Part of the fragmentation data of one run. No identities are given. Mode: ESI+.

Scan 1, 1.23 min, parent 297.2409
99.1145	25
102.0579	22
145.0836	26
149.0222	22
191.0265	17
191.1045	8
195.1139	16
201.9161	22
205.0828	22
209.0271	9
225.1531	12
230.0606	18
243.8965	21
251.0780	20
261.0453	15
266.1588	18
279.2041	24
283.2029	33
297.2373	100

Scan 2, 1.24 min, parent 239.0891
97.0000	9
113.1342	10
117.0917	8
119.0928	2
126.0476	9
134.0704	6
152.0603	6
163.0730	6
177.9532	7
180.1324	8
181.0388	8
196.9491	4
219.0484	5
220.0583	8
221.0676	9
221.1317	6
221.1840	6
233.9972	7
239.0887	100

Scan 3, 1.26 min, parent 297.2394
125.1290	62
127.1113	59
129.0529	78
131.1070	72
135.1225	57
149.0229	32
159.1125	85
171.0189	60
191.0192	96
199.1383	82
204.0865	65
209.0336	65
215.0313	100
226.1056	40
244.9335	36
251.0779	47
261.0775	84
261.1331	49
270.1357	32
295.2658	48

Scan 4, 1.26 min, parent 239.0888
75.0442	13
97.0982	9
115.0069	6
125.0993	7
137.0382	7
141.1277	13
163.0755	12
163.0992	14
179.0042	16
180.1310	6
183.1107	11
185.1294	11
186.1095	10
193.2065	9
198.9664	13
199.0353	6
216.9682	14
220.9552	11
221.0692	15
221.1842	8
239.0865	100

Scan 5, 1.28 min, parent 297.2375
89.1148	11
129.0663	4
141.0871	8
191.0211	23
205.0884	11
209.0317	7
217.1744	13
233.9662	7
234.9366	7
236.7472	4
238.7818	3
239.0878	4
251.0817	7
258.2546	6
261.1137	17
273.9458	13
278.9406	10
279.1026	13
279.1751	7
279.2257	8
281.2481	5
295.1925	7
295.2342	9
297.2411	100

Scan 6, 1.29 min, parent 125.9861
81.0716	100
89.9604	59
90.9457	56
99.0034	65
109.0998	64

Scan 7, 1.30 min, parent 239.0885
81.0245	26
117.0965	71
119.0873	66
172.1202	57
180.1389	48
185.0959	39
193.1439	52
195.0153	52
203.0550	69
220.9978	55
221.0867	62
222.1391	37
224.0355	58
236.0763	100

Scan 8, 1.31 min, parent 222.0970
88.0477	13
101.0598	31
116.0554	11
143.1058	7
172.1174	38
177.0517	8
177.0903	13
178.0501	10
180.1258	8
186.9447	11
188.1450	16
193.0169	9
195.1152	10
204.0845	18
207.1109	9
213.0590	6
222.0991	100

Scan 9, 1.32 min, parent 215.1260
129.0475	100
163.1471	99
196.9346	78
198.9597	70

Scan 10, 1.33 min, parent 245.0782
98.1069	19
146.0302	21
185.0745	8
191.1663	29
198.9873	18
203.0312	100
205.0356	26
211.1301	27
214.0846	34
228.0391	20
228.2072	16
229.1058	22

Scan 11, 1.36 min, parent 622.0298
129.0572	5
187.9466	4
206.9675	3
246.9207	3
254.9229	3
264.9300	3
274.9313	3
287.9505	5
294.9415	4
295.0970	3
321.8358	4
332.9621	5
333.9521	4
351.9594	6
352.9432	4
354.9097	3
393.9683	7
401.8627	3
413.9846	6
415.9679	3
446.2873	3
470.8550	5
476.8101	5
477.9993	7
540.0129	12
558.0106	3
559.0290	3
622.0285	100

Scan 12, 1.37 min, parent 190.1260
84.9607	6
97.0997	8
105.0672	4
125.9947	7
129.0491	14
134.0603	8
144.0008	8
144.1590	2
145.9861	5
149.0894	7
162.0078	8
163.0299	8
170.9583	4
173.1584	5
179.0227	6
190.1265	100

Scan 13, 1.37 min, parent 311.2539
83.0861	50
84.9624	23
100.9925	37
101.0621	30
195.0277	31
203.0018	5
208.0470	37
214.1353	30
219.1264	8
219.2073	9
229.1062	24
233.1885	22
263.0632	40
267.1251	26
291.2048	10
292.1300	22
293.1685	28
295.0921	26
296.9392	45
307.0009	25
309.2339	32
311.2514	100

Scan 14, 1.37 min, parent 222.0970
87.0018	62
115.0738	80
116.0486	8
133.0996	65
149.0226	70
166.9576	66
172.1137	69
173.1161	64
177.0572	51
181.0816	83
187.1474	56
204.1342	49
204.9817	36
207.0948	100
211.0113	56
213.0763	49

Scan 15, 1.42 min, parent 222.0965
109.1216	25
115.0036	19
116.0493	16
117.0677	30
161.0910	17
163.1553	6
165.0928	16
167.1095	17
172.1165	100
174.1092	62
177.0582	22
186.1524	8
187.0345	23
191.0997	31
193.0750	25
199.9304	30
201.1208	39
211.0776	13
216.9623	29
222.0964	73

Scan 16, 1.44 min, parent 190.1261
97.0652	7
125.9856	3
129.9592	8
134.0663	12
134.9414	5
143.9952	12
148.9758	8
153.1431	5
162.0083	5
166.9884	5
170.9693	7
190.1245	100

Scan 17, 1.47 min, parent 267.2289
115.0712	27
125.1319	58
126.0426	44
160.9913	32
165.1682	22
172.1140	38
173.1531	52
181.0328	7
185.8936	39
195.1738	37
203.0646	58
214.9272	48
231.1501	26
231.2117	14
232.2165	33
248.9408	33
249.2087	37
251.2005	53
252.1614	7
255.0967	36
263.0591	30
267.2276	100

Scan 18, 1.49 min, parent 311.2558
85.0995	18
97.1034	2
99.1146	10
114.9694	7
156.8847	15
167.0341	15
171.1163	17
181.0403	16
183.2066	14
203.9199	21
207.0981	11
240.9887	15
253.2181	11
271.2607	17
285.1356	12
289.1005	16
293.1870	12
293.2285	16
293.2801	15
303.1804	10
309.1996	23
311.2549	100

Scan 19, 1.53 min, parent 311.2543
127.1465	12
129.0645	2
183.2071	3
191.1715	9
204.8912	14
234.1671	15
234.9508	8
248.0504	10
248.0717	9
271.0440	5
275.9802	8
276.9486	6
281.0215	9
283.1474	14
291.1150	11
291.2563	18
293.1965	10
294.1983	9
294.9160	8
308.9102	15
309.2537	17
311.2547	100

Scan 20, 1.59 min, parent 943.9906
129.0549	6
180.1517	4
526.9280	3
545.9979	4
577.9298	1
610.8479	3
686.7534	1
717.3309	4
717.7028	2
721.7170	2
722.1443	1
741.6307	3
744.8031	1
762.8837	2
765.2921	4
794.1782	3
857.6461	4
943.9911	100

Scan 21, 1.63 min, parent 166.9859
84.9561	8
101.0613	16
102.9760	15
108.0431	22
123.0815	10
125.9862	8
131.0679	13
146.0325	12
149.0322	2
149.0792	12
151.0693	12
162.0030	13
166.9856	100

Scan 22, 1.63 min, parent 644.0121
235.1521	13
253.1047	13
302.1372	15
339.3016	16
346.2295	10
386.1905	12
394.3052	8
413.3351	12
487.1067	9
487.2498	10
512.3162	11
518.8452	12
535.4726	3
548.9809	8
552.7799	8
596.5950	3
644.0170	100

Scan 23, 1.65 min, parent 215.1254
146.1196	64
155.1288	69
158.0327	39
162.1066	98
164.0455	64
187.1532	40
191.1474	82
196.0276	100
199.1341	53
211.2039	35

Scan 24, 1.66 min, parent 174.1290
114.0923	13
135.1134	33
154.9646	64
156.0171	42
156.9756	81
157.0695	49
174.1267	100

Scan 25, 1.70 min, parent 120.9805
84.9590	100
97.0134	14
102.9703	48
103.0735	8
120.9793	38

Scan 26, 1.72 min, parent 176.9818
97.9919	79
100.9909	100
113.9619	44
139.9492	79
140.9865	69
157.9997	83

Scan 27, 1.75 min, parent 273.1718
99.1160	9
107.0809	2
138.1255	10
155.0672	11
177.9869	11
217.2022	13
218.8888	6
219.0852	13
236.9521	12
248.9389	5
250.9273	9
251.0179	9
255.2338	7
255.2690	12
255.9596	5
257.1440	7
271.1466	22
271.1894	12
273.1706	100

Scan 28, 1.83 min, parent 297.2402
107.0823	13
164.0688	11
179.1736	11
208.0993	10
223.0411	9
238.1101	15
247.0714	8
250.9470	12
251.1163	6
255.0153	9
258.2513	9
261.2125	7
279.1021	7
279.1425	9
280.1845	4
281.2507	14
282.0458	9
295.2560	9
297.2373	100

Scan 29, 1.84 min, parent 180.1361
112.9426	81
116.9638	67
117.0515	70
138.9868	55
139.0403	92
139.9626	79
143.9945	28
145.1032	58
151.0257	50
151.0758	76
152.9751	76
163.0189	76
163.1259	77
163.1537	9
164.0693	88
173.0331	53
180.1321	100

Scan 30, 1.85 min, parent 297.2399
155.0517	9
161.0584	16
166.0488	12
173.1244	6
174.1279	11
181.1603	13
186.1322	9
205.0826	5
222.9444	7
235.1529	8
241.0043	13
251.1214	9
258.1614	10
261.0258	11
279.1096	7
281.2250	18
297.2374	100

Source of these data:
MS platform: maXis
Study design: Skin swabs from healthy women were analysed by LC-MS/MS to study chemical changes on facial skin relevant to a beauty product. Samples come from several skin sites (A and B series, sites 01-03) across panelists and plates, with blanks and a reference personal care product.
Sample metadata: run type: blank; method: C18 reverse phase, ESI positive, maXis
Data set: Shiseido skin samples
Tags: skin, beauty products
